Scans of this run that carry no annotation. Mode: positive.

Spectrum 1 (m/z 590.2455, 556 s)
       m/z        int
---------------------
  483.2175        138
  485.2348        122
  511.2129        126
  513.2274        124
  527.2084        119
  543.2397        126
  545.2495        133
  587.2293        999
  588.2310        553
  590.2479        377

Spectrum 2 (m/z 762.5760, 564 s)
       m/z        int
---------------------
  184.0739        916
  278.2835        145
  296.2898        159
  550.5232        173
  551.5234        124
  568.5311        528
  569.5286        176
  586.5418        380
  587.5398        285
  760.6109        999

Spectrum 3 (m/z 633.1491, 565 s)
       m/z        int
---------------------
  223.0645         25
  301.0586         29
  321.2406         24
  349.2767         29
  355.0706         36
  356.0659         22
  357.0717         38
  361.0298         31
  631.4647         22
  633.1496        999

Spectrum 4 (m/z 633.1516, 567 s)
       m/z        int
---------------------
  223.0658         23
  225.0605         20
  287.0025         22
  321.2457         18
  355.0684         23
  357.0672         59
  372.1047         18
  373.0961         19
  631.4813         33
  633.1518        999

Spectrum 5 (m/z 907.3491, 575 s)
       m/z        int
---------------------
  184.0734          7
  515.1983          7
  907.3492        999

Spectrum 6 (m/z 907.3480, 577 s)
       m/z        int
---------------------
  184.0739          8
  515.1992          9
  905.7520          9
  907.3494        999

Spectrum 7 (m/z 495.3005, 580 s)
       m/z        int
---------------------
  184.0746         72
  184.8891        106
  242.8478         56
  495.3000        999

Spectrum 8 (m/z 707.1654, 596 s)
       m/z        int
---------------------
  158.9669         50
  184.0721        104
  184.8886        102
  206.8923         45
  276.2685         71
  284.8144         93
  310.8321         46
  369.1251         46
  705.4626         93
  707.1675        999

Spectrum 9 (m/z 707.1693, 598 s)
       m/z        int
---------------------
  184.0752         49
  184.8928         21
  216.9218         24
  355.0682         35
  356.0748         21
  358.0678         27
  705.4666         41
  707.1681        999

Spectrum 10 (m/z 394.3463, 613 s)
       m/z        int
---------------------
  134.0978        199
  394.3460        999

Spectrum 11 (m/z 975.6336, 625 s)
       m/z        int
---------------------
  208.8929         34
  975.6371        999

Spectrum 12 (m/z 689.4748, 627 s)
       m/z        int
---------------------
  158.9640        107
  216.9223         72
  325.2124        155
  327.2306         91
  383.2197        211
  387.2509        999
  388.2581        282
  629.4576         67
  687.4192        211
  689.4768        372

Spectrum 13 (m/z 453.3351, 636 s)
       m/z        int
---------------------
   90.9773         48
  187.0371        999
  188.0397        118
  216.9249         46
  453.3349        192

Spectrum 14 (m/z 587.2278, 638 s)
       m/z        int
---------------------
  158.9641        167
  216.9240        229
  264.2698        146
  483.2188        153
  484.2252        113
  511.2125        152
  512.2187        142
  513.2257        137
  532.4750        146
  587.2297        999

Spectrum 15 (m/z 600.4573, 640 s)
       m/z        int
---------------------
  123.0419         38
  158.9634        105
  200.9538         74
  216.9245         38
  226.9502        141
  237.1123         52
  532.4729        999
  533.4750        411
  534.4758        106

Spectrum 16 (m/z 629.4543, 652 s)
       m/z        int
---------------------
  158.9660        310
  216.9250        103
  226.9511        118
  325.2141        477
  327.2303        630
  328.2343        130
  329.2447         91
  611.4485        124
  627.5272         89
  629.4550        999

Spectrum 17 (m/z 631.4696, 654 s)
       m/z        int
---------------------
  158.9638        124
  226.9512        130
  325.2140        518
  326.2205        110
  327.2293        249
  329.2440        391
  341.2074         70
  629.3725         85
  629.4525        576
  631.4686        999

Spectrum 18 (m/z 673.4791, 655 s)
       m/z        int
---------------------
  216.9221        136
  218.9194        125
  325.2141        217
  371.2582        183
  383.2194        627
  384.2225        204
  534.4863        238
  535.4965        115
  613.4571        181
  673.4799        999

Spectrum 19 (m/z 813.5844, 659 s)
       m/z        int
---------------------
  216.9232         27
  226.9509         31
  813.5826        999

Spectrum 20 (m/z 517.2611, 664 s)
       m/z        int
---------------------
  461.2701         17
  488.2218        100
  489.2246         49
  489.2652         23
  490.2693         11
  499.2521         10
  502.2383         39
  503.2419         12
  515.3585         16
  517.2601        999

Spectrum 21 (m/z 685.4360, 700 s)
       m/z        int
---------------------
  685.4363        999

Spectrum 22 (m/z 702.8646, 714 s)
       m/z        int
---------------------
   90.9763         46
  158.9648        212
  226.9526        999
  227.9539         37
  294.9385         85
  362.9301        147
  430.9151         57

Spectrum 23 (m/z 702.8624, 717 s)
       m/z        int
---------------------
   90.9764         57
  158.9633        228
  226.9514        999
  228.9573         34
  294.9384         59
  355.0621         36
  362.9249        122
  699.5894         52

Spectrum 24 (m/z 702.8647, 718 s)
       m/z        int
---------------------
   90.9766         55
  158.9645        164
  226.9517        999
  227.9550         68
  294.9377         64
  362.9247        158
  430.9136         46
  567.4730         37
  700.5904         43

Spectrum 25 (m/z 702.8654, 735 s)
       m/z        int
---------------------
   90.9787         58
  158.9638        202
  200.9566         21
  216.9225         27
  226.9521        999
  294.9398         65
  362.9275        127
  430.9152         54
  557.1990         21

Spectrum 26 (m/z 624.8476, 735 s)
       m/z        int
---------------------
   80.9483         65
   90.9778        115
  158.9653        369
  200.9530         70
  216.9238        565
  218.9194        145
  226.9527        904
  540.0016        115
  622.0303        999
  623.0339        189

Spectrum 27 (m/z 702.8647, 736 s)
       m/z        int
---------------------
   90.9772         33
  158.9652        214
  216.9262         40
  226.9528        999
  227.9553         25
  294.9388         65
  362.9259        119
  430.9156         56

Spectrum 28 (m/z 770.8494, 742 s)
       m/z        int
---------------------
   90.9766         34
  158.9648        160
  226.9520        999
  227.9556         25
  294.9395         69
  362.9267        284
  363.9295         24
  430.9136        174
  498.9015         28
  566.8878         20

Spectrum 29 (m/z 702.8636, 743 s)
       m/z        int
---------------------
   90.9771         74
  158.9644        249
  226.9519        999
  227.9548         48
  294.9401         45
  362.9266        148
  430.9140         63

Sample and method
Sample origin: Kyphosus
Instrument: maXis
Study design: Untargeted LC-MS/MS of digesta from gut subsections of Kyphosus fish (stomach, midgut, hindgut, pyloric caeca) to describe how gut metabolomes change along the gastrointestinal tract. The design is observational, with five fish sampled at several gut positions, paired with 16S microbiota profiling.
This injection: material: gut digesta; gut section: midgut 2; method: polar C18, ESI positive, DDA, maXis HD; extract: 50% MeOH/H2O
Project: Fishgut Samples from Kona June 2019
